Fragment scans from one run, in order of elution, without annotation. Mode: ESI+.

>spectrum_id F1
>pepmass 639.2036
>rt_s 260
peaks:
80.0519=18
87.0417=17
89.0568=85
102.0647=28
117.0881=11
124.0777=37
133.0829=100
144.0749=11
146.0905=37
155.0952=23
166.0868=19
168.1029=16
177.1082=69
188.0993=20
190.1168=10
199.1212=18
221.1329=30
232.1247=11

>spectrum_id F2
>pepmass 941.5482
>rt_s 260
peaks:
87.0413=21
89.0565=76
113.0571=11
117.0874=12
124.0788=35
131.0648=17
133.0824=100
155.0932=17
168.1030=14
177.1081=76
199.1217=17
212.1276=17
221.1308=37
222.1454=10
243.1420=15
265.1595=18
604.8508=10
938.7751=17

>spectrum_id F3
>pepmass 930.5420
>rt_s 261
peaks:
87.0414=24
89.0569=65
133.0822=100
146.0900=13
175.0944=14
177.1093=59
190.1181=19
199.1207=17
221.1323=58
243.1483=13
265.1588=29
287.1738=14
309.1833=21
331.2014=17
353.2121=13
928.0289=13
928.7590=13
929.0273=14

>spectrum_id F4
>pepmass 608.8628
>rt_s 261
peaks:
80.0523=23
87.0414=20
89.0573=80
102.0650=40
111.0713=7
117.0876=7
124.0779=51
133.0827=100
146.0904=36
155.0960=27
166.0879=8
168.1040=14
177.1085=65
188.0995=8
199.1223=15
221.1342=23
243.1472=9
265.1574=7

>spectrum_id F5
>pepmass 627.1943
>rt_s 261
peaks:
80.0516=19
87.0409=15
89.0564=81
102.0644=36
117.0873=9
124.0774=42
133.0818=100
144.0731=9
146.0899=41
155.0945=31
168.1025=26
177.1077=78
188.0981=11
190.1160=10
199.1198=20
221.1323=33
243.1458=11
265.1575=12

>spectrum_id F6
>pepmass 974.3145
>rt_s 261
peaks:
87.0432=33
89.0560=38
102.0628=13
113.0564=17
117.0894=42
124.0761=13
133.0821=100
146.0907=17
159.0983=13
175.0887=16
177.1072=43
178.1032=15
221.1199=18
243.1426=18
287.1687=17
617.3560=15
758.1500=12
971.0052=12

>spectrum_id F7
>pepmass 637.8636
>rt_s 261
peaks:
80.0513=21
87.0405=18
89.0563=83
102.0643=31
124.0772=34
131.0660=7
133.0820=100
146.0900=30
155.0950=22
166.0855=9
168.1029=16
177.1072=55
188.0989=7
190.1152=8
199.1207=19
221.1327=22
243.1453=7
265.1573=11

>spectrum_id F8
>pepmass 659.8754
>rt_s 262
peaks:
80.0515=12
87.0410=16
89.0566=74
102.0647=24
117.0878=10
124.0772=33
133.0825=100
146.0907=30
155.0955=25
166.0860=9
168.1027=21
177.1078=72
188.0986=12
190.1156=10
199.1213=23
210.1120=11
221.1331=31
243.1461=11

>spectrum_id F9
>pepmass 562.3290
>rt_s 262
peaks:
80.0515=22
87.0416=16
89.0566=79
102.0643=40
111.0698=6
124.0778=53
133.0823=100
144.0745=10
146.0904=33
155.0953=21
166.0850=11
168.1024=13
177.1081=66
188.0999=8
190.1160=7
199.1209=19
221.1328=20
265.1588=8

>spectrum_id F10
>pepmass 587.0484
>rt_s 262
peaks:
80.0515=17
87.0414=14
89.0564=89
102.0643=36
124.0777=43
133.0825=100
144.0739=12
146.0897=33
155.0958=23
166.0862=18
168.1023=19
177.1079=66
188.0994=14
190.1157=9
199.1210=16
210.1120=11
221.1311=20
265.1582=9

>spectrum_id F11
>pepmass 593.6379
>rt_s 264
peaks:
80.0527=23
87.0425=21
89.0577=89
102.0654=42
117.0887=9
124.0790=47
133.0839=100
144.0748=13
146.0926=44
155.0981=24
166.0889=17
168.1044=20
177.1094=73
188.1043=11
190.1186=10
199.1234=19
221.1366=29
265.1590=10

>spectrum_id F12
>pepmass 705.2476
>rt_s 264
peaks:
80.0541=14
87.0422=11
89.0576=62
102.0653=26
117.0902=11
124.0783=26
131.0667=9
133.0844=100
144.0745=8
146.0924=25
155.0974=16
166.0890=16
168.1056=16
177.1100=63
199.1229=12
221.1364=30
232.1268=9
243.1479=12

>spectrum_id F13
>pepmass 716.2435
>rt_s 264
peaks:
80.0524=12
87.0437=11
89.0574=100
102.0666=21
117.0880=17
124.0789=32
133.0844=85
144.0744=18
146.0927=21
155.0982=14
168.1068=21
177.1095=62
188.1069=16
199.1200=14
210.1155=11
221.1367=30
232.1273=9
243.1467=16

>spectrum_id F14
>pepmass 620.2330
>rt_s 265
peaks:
80.0528=21
87.0425=21
89.0582=67
102.0657=28
124.0798=39
133.0849=100
144.0754=12
146.0941=32
155.0985=15
168.1052=17
177.1109=58
199.1257=12
210.1156=11
221.1366=25
243.1495=10
245.9330=13
331.9499=12
540.0026=27

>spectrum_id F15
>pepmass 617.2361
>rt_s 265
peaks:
80.0536=22
87.0430=25
89.0583=100
102.0660=36
111.0715=9
117.0898=10
124.0795=56
133.0848=98
146.0934=35
155.0986=26
166.0874=10
168.1066=25
177.1106=69
188.1020=14
190.1197=14
199.1234=19
221.1367=29
232.1276=16

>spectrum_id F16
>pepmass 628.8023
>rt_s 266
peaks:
80.0536=20
87.0432=17
89.0581=94
102.0672=63
117.0908=12
124.0803=70
133.0849=100
146.0937=49
155.0993=30
166.0921=20
168.1074=29
177.1122=94
188.1024=16
190.1192=18
199.1243=27
221.1392=34
243.1520=14
265.1639=12

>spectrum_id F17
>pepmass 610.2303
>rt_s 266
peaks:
80.0536=16
87.0415=20
89.0585=100
102.0679=42
124.0792=33
133.0850=96
134.0889=9
144.0767=10
146.0940=25
155.0993=29
166.0926=9
168.1053=18
177.1120=58
178.1156=10
188.1033=12
199.1246=19
221.1369=15
243.1540=12

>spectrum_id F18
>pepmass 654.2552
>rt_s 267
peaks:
80.0539=19
87.0422=15
89.0592=98
102.0677=55
124.0806=57
133.0858=100
146.0948=17
155.0975=20
166.0913=12
168.1075=12
177.1125=54
188.1054=21
199.1275=22
210.1158=18
221.1397=20
254.1438=11
265.1626=10
276.1631=10

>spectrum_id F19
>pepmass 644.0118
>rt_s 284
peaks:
89.0582=21
133.0831=11
146.0976=18
164.1078=15
166.0881=9
168.1085=9
188.1031=9
221.1217=8
257.1224=8
269.1534=8
329.9467=8
341.2162=9
369.2040=9
563.8761=10
581.9663=9
592.8078=8
598.1419=9
644.0112=100

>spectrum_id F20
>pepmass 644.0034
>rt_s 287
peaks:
89.0445=10
89.0612=19
124.0818=19
133.0840=11
146.0966=18
161.0444=10
168.1090=11
219.1161=10
331.1813=11
353.0264=10
419.3601=10
551.5107=10
564.2960=10
597.0770=12
619.0460=14
641.3134=12
641.5128=11
644.0084=100

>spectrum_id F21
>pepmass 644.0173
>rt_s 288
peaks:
87.0439=22
107.0739=9
124.0780=13
155.1021=9
210.8533=9
221.1348=11
265.1702=14
376.9806=9
406.7277=11
441.2269=9
545.1649=9
551.6298=8
577.2576=10
622.9050=9
636.7452=10
640.7476=9
641.7330=11
644.0101=100

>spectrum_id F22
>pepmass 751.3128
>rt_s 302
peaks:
100.9488=9
142.9338=6
219.0319=6
337.0961=8
341.8716=7
398.0556=7
405.3875=7
418.2431=6
432.3741=11
437.1967=100
438.1921=15
439.2003=7
499.1696=7
616.3539=7
670.6559=6
687.0107=7
692.6464=7
706.0045=11

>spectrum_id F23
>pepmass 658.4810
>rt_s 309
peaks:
89.0591=7
117.0908=100
118.0942=11
124.0781=10
133.0886=13
144.0727=9
175.1341=93
176.1324=12
177.1188=14
222.1419=9
233.1772=60
235.8102=10
252.9839=8
291.2220=16
341.1069=8
349.2501=17
466.3361=9
639.3583=7

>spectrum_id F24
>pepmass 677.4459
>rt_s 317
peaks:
89.0545=9
119.0514=9
232.8915=10
275.1376=9
337.0986=14
340.9891=10
363.3886=8
366.1217=8
504.3838=16
538.5244=8
568.7583=9
572.9542=8
592.1605=13
595.6978=10
634.8153=8
649.8885=8
662.5786=8
677.4392=100

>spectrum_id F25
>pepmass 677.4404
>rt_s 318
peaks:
83.0820=9
131.1129=8
190.1231=8
199.1324=13
221.0197=8
234.1736=8
243.1508=9
301.1596=8
316.3919=11
338.8894=10
343.1389=10
365.1343=16
429.1205=8
567.0326=9
580.9192=14
670.0782=10
673.6661=11
677.4446=100

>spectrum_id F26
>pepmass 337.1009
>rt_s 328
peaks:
87.0448=6
112.9861=4
128.9523=6
147.0427=6
194.1335=4
220.9608=5
247.8672=5
268.0190=6
274.1187=6
288.9830=5
304.0147=4
307.0182=6
308.8923=4
315.2314=6
323.2429=6
324.3134=5
337.1043=100

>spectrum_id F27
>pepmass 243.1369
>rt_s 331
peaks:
162.9648=10
226.2135=9
230.9370=9
233.2085=5
235.9756=6
239.0142=10
243.1364=100

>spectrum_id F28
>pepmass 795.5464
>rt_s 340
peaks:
165.0211=2
229.0814=3
256.8942=2
264.9796=2
286.0366=2
329.1369=2
397.3597=4
409.2238=2
514.1140=2
522.9774=2
627.0833=2
634.2210=2
657.7698=2
690.0353=2
727.9059=2
746.9932=2
780.3417=2
795.5446=100

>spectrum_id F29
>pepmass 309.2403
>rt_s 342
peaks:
79.9816=9
87.0538=7
97.9928=7
139.1121=8
207.1401=10
209.1350=7
217.2155=7
232.2186=8
253.0414=6
264.9946=8
269.9445=7
285.0637=7
285.9342=14
288.9057=7
290.9873=7
303.1809=8
307.1215=7
309.2393=100

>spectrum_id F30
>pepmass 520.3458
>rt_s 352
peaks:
104.1064=13
124.9993=8
184.0758=54
221.0050=5
306.9737=5
313.0508=4
372.8406=4
453.1209=5
457.9063=4
459.1710=4
459.2085=4
459.2570=4
464.5494=4
468.5286=4
475.3076=5
502.3269=8
517.2857=4
520.3433=100

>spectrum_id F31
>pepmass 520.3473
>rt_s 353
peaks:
104.1097=13
105.1066=10
124.9975=13
133.0851=7
184.0735=100
185.0784=11
206.9273=7
242.2959=8
253.9784=8
289.1370=8
315.0418=6
349.1867=7
365.1437=7
443.2505=7
461.7223=6
502.3265=11
511.8649=7
520.3446=82

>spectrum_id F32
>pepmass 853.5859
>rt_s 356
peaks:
86.0942=3
175.1375=2
184.0558=3
184.0737=8
205.9896=3
234.9119=2
240.1359=3
274.2165=3
314.2097=5
321.0582=3
668.5374=3
681.0151=3
765.6896=2
791.2309=3
794.3257=3
850.6158=4
851.5234=3
853.5906=100

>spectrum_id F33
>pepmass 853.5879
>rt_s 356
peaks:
184.0759=2
243.0203=3
282.1626=3
311.2433=2
343.2156=2
362.1318=2
413.0146=2
492.0955=2
556.2391=2
644.4941=3
673.4993=2
678.9837=2
765.9540=2
835.5169=3
835.6910=3
845.0506=2
851.8515=3
853.5852=100

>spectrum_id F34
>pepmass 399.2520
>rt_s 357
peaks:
83.0867=13
85.0279=28
98.9820=12
101.0977=34
125.0506=9
143.0120=15
199.0733=62
277.2534=8
299.1609=68
300.1644=10
337.2055=38
340.2126=8
355.2133=20
356.2267=13
377.9906=10
397.2509=9
397.2820=13
399.2546=100

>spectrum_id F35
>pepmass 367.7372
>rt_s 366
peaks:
95.0858=25
151.0463=32
158.0399=34
159.0432=26
184.0777=66
191.0379=48
232.9651=39
240.1025=34
257.1473=55
268.1523=27
275.1534=100
276.1561=48
286.1629=74
293.1652=47
294.6776=30
301.1392=37
321.1594=33
349.1709=25

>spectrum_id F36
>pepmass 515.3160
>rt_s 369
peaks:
83.0902=14
86.0945=9
104.1071=62
146.9823=19
172.9500=9
180.9558=13
196.0092=11
313.2764=18
395.2077=10
459.2486=100
460.2618=12
475.7486=8
479.3379=8
480.7655=9
495.7079=11
498.2170=8
512.8126=10
515.3146=64

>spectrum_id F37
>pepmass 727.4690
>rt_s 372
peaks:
104.1094=7
112.9906=6
120.0844=6
184.0703=22
243.1165=6
259.1140=8
263.9732=7
324.1397=7
337.1075=11
354.9945=8
370.2853=9
499.4439=7
505.2554=8
518.3516=11
611.1359=7
641.1928=9
683.0286=10
727.4648=100

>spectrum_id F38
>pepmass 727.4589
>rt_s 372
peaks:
164.1094=4
166.0888=5
218.0761=5
242.2838=5
267.0959=6
357.1322=4
391.2315=4
452.9617=5
454.7461=4
463.2472=4
490.0141=4
613.9805=5
643.6735=4
682.2230=5
686.6898=5
721.2691=4
724.0167=4
727.4635=100

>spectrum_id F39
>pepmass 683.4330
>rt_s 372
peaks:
168.0701=6
186.0868=14
233.1130=7
257.0639=7
354.2702=6
377.0274=6
379.6893=8
385.4481=8
407.2399=6
437.2343=8
451.2166=7
461.1218=7
494.2675=6
604.3759=6
623.4412=8
639.2795=10
648.9543=7
683.4365=100

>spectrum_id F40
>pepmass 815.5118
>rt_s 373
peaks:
184.0735=56
243.1201=6
257.1368=9
258.8746=8
318.9818=8
377.3060=6
420.2030=6
427.3282=7
503.7353=7
552.5654=7
601.0958=6
659.3100=10
738.5890=7
740.9776=7
773.9875=9
797.7308=7
813.6702=17
815.5198=100

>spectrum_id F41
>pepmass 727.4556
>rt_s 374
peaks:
178.8853=5
184.0736=12
215.0867=5
289.0255=5
323.0128=6
333.2523=5
340.9388=6
346.9677=5
391.2059=5
411.0437=5
433.1793=5
441.2677=6
527.6274=5
621.9679=5
644.8956=5
673.0085=5
710.6961=5
727.4645=100

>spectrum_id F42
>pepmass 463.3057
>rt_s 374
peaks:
76.0380=8
100.9484=8
105.0712=8
120.9690=9
123.0575=7
155.0101=8
173.0179=7
185.0831=8
292.2983=16
294.3139=12
309.2130=7
310.3073=15
317.0033=12
318.6959=10
378.8752=9
418.1801=7
446.2258=9
463.3024=100

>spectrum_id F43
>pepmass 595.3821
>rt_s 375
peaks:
168.1100=3
240.9830=2
254.1462=3
265.0151=3
277.1087=2
313.2782=2
319.6587=4
363.1686=2
363.2180=3
367.8825=3
390.4440=3
412.1216=3
457.1574=2
509.2762=6
520.5359=3
531.6152=2
542.3014=2
595.3826=100

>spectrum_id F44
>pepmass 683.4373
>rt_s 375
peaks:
173.0021=3
257.1347=3
287.1502=4
292.9652=4
304.1822=3
317.0889=3
321.1371=4
489.1478=3
497.3590=3
505.2323=4
539.5400=3
627.3716=3
642.1425=5
643.4089=3
643.5029=3
653.4843=3
679.4459=4
683.4359=100

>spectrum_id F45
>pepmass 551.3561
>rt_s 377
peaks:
140.9567=2
142.0721=2
149.0964=2
205.9590=3
216.0912=2
216.9375=2
243.0130=2
267.0678=2
320.9766=2
329.2040=2
404.2233=2
448.9751=2
465.1464=2
491.2934=2
493.1432=2
507.6533=2
544.4481=2
551.3562=100

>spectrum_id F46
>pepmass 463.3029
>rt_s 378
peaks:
98.9736=3
127.0369=5
171.0559=2
186.0848=3
231.7660=3
247.2449=2
270.9762=2
291.3075=2
292.3019=14
310.3197=3
327.2923=2
328.0834=3
337.1696=3
339.2174=2
349.2147=2
377.2009=2
451.2108=3
463.3004=100

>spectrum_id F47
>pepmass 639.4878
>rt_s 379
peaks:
229.1489=2
321.1611=2
321.2109=26
322.2139=3
337.1012=3
339.1638=4
339.2220=99
340.2274=13
341.2289=3
357.2308=100
358.2372=25
375.2411=35
376.2504=7
377.2439=3
639.4886=97

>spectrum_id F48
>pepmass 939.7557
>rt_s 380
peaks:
321.2108=6
339.2208=35
340.2267=9
345.2379=6
357.2319=39
358.2342=8
375.2421=18
376.2479=3
639.4881=100
640.4911=38
641.4936=7

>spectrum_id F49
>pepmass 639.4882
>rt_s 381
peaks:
226.1451=8
261.1558=6
285.1709=7
321.2129=17
337.1007=16
339.2231=100
340.2239=27
357.2352=82
358.2373=20
370.8013=8
375.2375=80
527.4739=7
544.6311=7
590.0692=7
595.1732=8
601.2971=7
607.8950=7
639.4802=69

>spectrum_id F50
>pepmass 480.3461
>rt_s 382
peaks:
104.1067=13
124.9994=23
149.1302=7
181.0237=12
184.0759=22
300.9401=7
337.1517=10
339.2892=27
340.2831=7
341.3083=15
343.3280=9
377.1751=7
377.2278=8
390.4739=7
398.8257=7
401.1010=7
409.7026=8
480.3518=100

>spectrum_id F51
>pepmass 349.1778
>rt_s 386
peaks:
135.1149=5
185.1569=3
192.9421=4
212.0191=5
212.9657=4
274.0021=3
282.0914=3
293.0634=4
295.0628=4
301.2068=3
321.2086=5
345.2042=3
349.1790=100

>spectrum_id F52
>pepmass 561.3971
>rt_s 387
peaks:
123.0635=8
220.0472=9
221.0793=8
230.1743=11
237.1491=11
338.9385=9
345.7415=13
355.0521=15
378.1611=7
391.4439=8
397.7106=9
411.7372=8
443.2502=9
520.3417=13
523.2203=7
530.7056=8
559.4362=12
561.4030=100

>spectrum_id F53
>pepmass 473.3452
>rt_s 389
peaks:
84.0448=7
99.0445=12
107.0844=7
120.9604=7
135.1020=8
168.1108=9
176.9979=8
229.0137=7
273.0929=9
284.0132=7
284.3005=16
299.2469=6
305.2526=6
322.9485=6
346.8290=7
385.9970=6
431.9045=7
473.3474=100

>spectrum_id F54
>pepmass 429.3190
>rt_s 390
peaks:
96.0878=7
113.0565=8
131.9848=7
151.0989=6
157.0023=8
270.0250=6
281.9936=5
289.2612=8
340.8826=5
365.1803=6
369.1404=7
396.1729=6
402.2444=6
410.2247=7
412.9676=6
427.3116=6
427.3635=15
429.3212=100

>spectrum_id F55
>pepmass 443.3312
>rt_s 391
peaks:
85.0289=68
134.9230=76
142.0300=84
198.9457=61
203.0337=84
207.1416=71
215.0305=100
252.8904=58
297.9453=87
389.0410=71
398.2178=66
417.0060=92
419.8232=89
430.0676=68
438.9502=89
440.2613=97
441.2814=68
441.4122=82

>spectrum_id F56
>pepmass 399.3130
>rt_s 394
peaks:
80.9403=5
85.0272=9
107.0890=7
131.9738=5
132.0831=5
160.0034=6
172.9627=5
224.1003=5
251.2324=5
287.1247=5
299.2624=5
313.2092=7
375.1230=5
397.1696=5
397.2421=5
397.2685=5
397.7504=5
399.3076=100

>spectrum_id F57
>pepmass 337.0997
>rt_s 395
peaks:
136.9290=68
210.1526=66
220.8683=79
242.9218=53
243.9387=58
268.7941=71
278.8781=87
279.0173=53
279.1904=53
301.2648=74
306.9931=47
307.2078=45
308.3119=53
325.7281=100
327.1664=47
328.0210=63
335.1543=61

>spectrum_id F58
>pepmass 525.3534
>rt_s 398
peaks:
88.0324=9
95.0871=10
98.1025=9
104.1084=8
155.0098=9
155.1046=9
227.0979=9
341.3065=27
401.1408=9
444.3332=9
468.1455=8
479.1081=10
508.3006=13
509.4217=11
522.3597=16
522.8443=19
523.3619=13
525.3537=100

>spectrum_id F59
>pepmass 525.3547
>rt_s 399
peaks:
88.0354=9
106.0491=8
117.0955=10
130.0909=8
157.1224=9
175.1346=7
184.0754=72
195.0948=9
198.9404=7
203.1063=9
237.1027=8
255.1388=11
297.1181=8
341.3096=29
421.2852=16
522.3560=18
523.3625=19
525.3519=100

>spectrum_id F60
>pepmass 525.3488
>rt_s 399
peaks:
104.1074=13
125.0014=20
173.0237=11
184.0766=71
215.1576=8
260.0512=9
341.3088=32
343.3066=9
347.1898=11
354.2591=9
354.3151=12
407.0671=11
421.2661=12
422.2731=12
522.3596=26
523.3655=9
523.5923=12
525.3545=100

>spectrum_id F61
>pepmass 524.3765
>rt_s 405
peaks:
124.9976=3
184.0739=100
185.0782=4
339.2822=2
341.3047=11
342.3060=6
425.3100=2
475.4701=2
497.3219=3
522.2901=4
522.3454=3
522.3622=3
522.6023=2
524.3759=44

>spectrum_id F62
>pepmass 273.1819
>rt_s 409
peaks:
98.0154=6
125.0549=5
139.1127=5
144.1161=12
151.0183=9
163.1097=6
209.9346=7
216.9319=10
232.2347=7
243.9401=6
245.1553=7
248.2334=5
249.2233=6
254.2446=7
271.3133=6
273.1800=100

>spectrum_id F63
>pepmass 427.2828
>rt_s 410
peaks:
80.9409=6
85.0288=5
95.0820=6
117.0524=7
123.1155=6
137.1043=8
137.1288=8
221.0349=7
255.1413=6
273.0412=5
303.1952=7
331.2332=6
336.3293=16
347.6785=5
378.9674=5
417.8310=6
425.2190=10
427.2769=100

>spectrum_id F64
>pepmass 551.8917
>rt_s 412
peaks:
81.0288=58
89.0546=46
113.0601=46
119.9598=50
121.0422=67
157.1227=60
184.0685=88
186.1250=71
211.1212=63
215.1368=100
251.1622=50
276.9457=50
312.0085=52
370.3493=50
370.6806=52
434.3277=52
467.3528=56
546.8173=52

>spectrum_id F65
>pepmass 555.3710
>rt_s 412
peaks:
81.0703=55
106.0491=52
136.9276=80
181.1405=57
184.0692=60
187.1565=72
215.1438=75
241.1924=67
289.1083=65
303.9210=100
322.2044=60
345.2003=77
364.0601=60
421.3161=82
481.9722=57
502.8808=93
533.0408=57
553.1398=65

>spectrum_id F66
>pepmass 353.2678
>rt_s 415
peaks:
117.0750=13
149.0640=11
149.0999=5
184.0723=5
228.8754=8
237.9806=9
310.7035=7
331.3014=4
333.2890=6
335.0089=6
339.1124=6
351.1816=5
353.2679=100

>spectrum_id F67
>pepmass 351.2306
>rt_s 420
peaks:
81.0626=6
117.0653=8
119.0832=8
147.0963=10
149.1072=9
155.0059=9
199.0671=9
203.0257=8
204.1415=12
260.0895=6
273.2563=9
295.0029=6
315.2057=12
331.2160=8
331.3020=13
349.2057=12
349.3243=7
351.2354=100

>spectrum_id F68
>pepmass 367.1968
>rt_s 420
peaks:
80.9462=10
100.9902=11
193.0717=14
195.0681=7
195.1032=11
205.0954=6
207.0280=7
207.1012=6
209.0552=6
227.0564=7
260.0663=11
261.0851=7
262.0878=7
329.2588=6
330.1711=7
365.1378=14
365.1984=6
367.1959=100

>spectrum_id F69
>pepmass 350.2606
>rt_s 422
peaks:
86.1016=5
95.0847=12
97.0645=7
105.0689=5
109.1070=9
112.0294=18
123.1157=7
145.0974=6
161.0503=5
175.1028=6
231.1465=12
239.2351=8
240.2395=11
295.1904=6
313.2059=7
331.2187=28
331.2951=8
350.2595=100

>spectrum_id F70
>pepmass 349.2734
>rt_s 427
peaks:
136.0573=7
149.0612=6
189.0057=7
196.0267=5
222.9777=6
234.8122=7
288.0959=8
299.3180=7
333.2717=6
342.0773=6
344.1964=6
347.2698=5
347.7069=15
349.2700=100

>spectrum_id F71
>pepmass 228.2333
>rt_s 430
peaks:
81.0686=5
83.0869=12
84.0819=4
97.1019=10
110.1022=5
121.0636=7
126.1252=3
145.9495=5
167.0221=6
168.9874=6
181.9499=4
185.0537=3
210.9024=7
226.1931=3
228.2349=100

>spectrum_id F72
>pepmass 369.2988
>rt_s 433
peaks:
206.8966=5
259.1210=4
267.0800=5
270.1417=8
270.9639=4
271.1266=5
277.2095=4
335.1701=6
340.1955=5
369.2965=100

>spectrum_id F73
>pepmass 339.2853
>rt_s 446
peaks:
85.0977=6
93.0698=7
97.1103=5
163.1432=5
165.1651=4
205.2076=6
247.0909=8
265.2458=6
281.2006=4
321.3309=4
331.2207=4
337.1054=100
339.2867=17

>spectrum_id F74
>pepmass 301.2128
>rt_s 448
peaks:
83.0896=4
97.1014=4
103.0772=4
122.1036=4
136.1183=4
140.1000=3
202.0361=3
223.2367=3
239.2556=4
240.2430=9
242.2531=3
245.2387=3
257.2512=9
258.2097=4
258.2528=33
276.2616=6
299.3310=4
301.2138=100

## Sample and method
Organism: Homo sapiens
MS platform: impact
Material: feces
Extract: ethanol-water (9:1)
Clinical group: healthy
Method: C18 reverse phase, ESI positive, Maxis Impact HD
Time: day 2
Project: Malawi Legume Study
